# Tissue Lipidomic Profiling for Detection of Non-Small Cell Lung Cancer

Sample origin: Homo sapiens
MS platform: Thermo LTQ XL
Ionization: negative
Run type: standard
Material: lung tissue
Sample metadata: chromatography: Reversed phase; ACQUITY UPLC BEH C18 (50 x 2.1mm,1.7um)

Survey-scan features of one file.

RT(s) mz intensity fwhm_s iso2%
193 144.045 1.7e4 6 -
194 447.071 2.7e4 7 -
194 208.062 2.7e4 11 -
194 135.044 2.7e4 34 -
194 219.053 2.6e4 7 -
194 212.046 2.5e4 28 -
194 396.892 2.5e4 18 -
194 355.953 1.6e4 15 -
196 143.035 5.1e4 11 -
196 178.993 3.0e4 63 -
196 215.057 2.7e4 20 -
196 135.030 2.5e4 8 -
196 225.042 2.0e4 7 -
196 179.035 2.0e4 31 -
197 157.086 2.3e4 8 -
197 290.040 2.3e4 20 -
197 353.955 2.1e4 28 -
197 248.955 1.9e4 16 -
197 198.966 1.6e4 7 -
198 307.146 2.8e4 44 -
198 537.108 2.1e4 9 -
199 292.056 5.2e4 13 -
199 326.866 3.0e4 37 -
199 113.017 2.9e4 89 -
199 166.014 2.9e4 60 -
199 196.051 2.4e4 34 -
199 191.046 2.4e4 24 -
199 387.011 2.1e4 15 -
200 193.029 3.5e4 205 -
200 302.820 2.7e4 42 -
202 143.035 4.9e4 16 -
202 112.998 3.5e4 66 -
202 166.040 3.2e4 29 -
202 341.050 3.1e4 33 -
202 253.020 2.5e4 37 -
202 369.121 2.0e4 25 -
202 239.058 1.7e4 11 -
203 308.041 2.5e4 20 -
203 435.076 2.3e4 16 -
203 232.915 2.2e4 29 -
